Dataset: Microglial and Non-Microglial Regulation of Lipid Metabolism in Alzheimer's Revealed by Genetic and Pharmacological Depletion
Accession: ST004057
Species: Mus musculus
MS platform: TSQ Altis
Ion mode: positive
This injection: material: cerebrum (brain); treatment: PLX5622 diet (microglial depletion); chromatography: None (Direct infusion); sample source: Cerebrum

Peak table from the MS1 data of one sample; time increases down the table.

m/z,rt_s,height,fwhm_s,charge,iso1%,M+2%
362.2,592,3.5e5,60,-,-,-
601.5,592,3.1e5,144,-,-,-
689.5,592,3.0e5,148,-,-,-
897.6,593,6.2e5,316,1,79,-
661.4,593,3.9e5,179,-,-,-
885.5,593,3.2e5,335,-,-,-
617.2,593,2.9e5,142,-,-,-
731.6,595,5.0e5,146,-,-,-
645.5,595,4.0e5,163,-,-,-
508.6,595,3.3e5,8,-,-,-
447.2,595,3.2e5,60,-,-,-
866.4,595,3.0e5,151,-,-,-
727.2,595,2.7e5,10,-,-,-
393.2,596,7.4e5,60,-,-,-
824.2,596,4.0e5,5,-,-,-
867.7,596,2.8e5,39,-,-,-
365.1,597,2.5e6,60,-,-,-
450.3,597,4.5e5,42,-,-,-
631.7,597,3.7e5,136,-,-,-
881.4,597,3.1e5,138,-,-,-
367.1,597,3.0e5,60,-,-,-
629.3,597,3.0e5,131,-,-,-
627.5,597,2.7e5,147,-,-,-
892.7,599,3.4e5,177,1,83,-
574.4,599,3.3e5,190,-,-,-
944.7,599,3.1e5,335,-,-,-
952.5,599,3.0e5,188,-,-,-
904.5,599,2.8e5,138,-,-,-
379.2,600,5.6e5,60,-,-,-
625.1,601,6.9e5,127,-,-,-
599.1,722,5.4e5,196,-,-,-
874.4,724,3.1e5,7,-,-,-
575.4,725,3.1e5,160,-,-,-
941.8,725,2.7e5,149,-,-,-
751.6,726,5.8e5,189,-,-,-
942.6,726,2.8e5,150,-,-,-
750.0,728,5.4e5,16,-,-,-
915.3,729,3.1e5,9,-,-,-
744.9,729,2.9e5,9,-,-,-
932.3,729,2.8e5,164,-,-,-
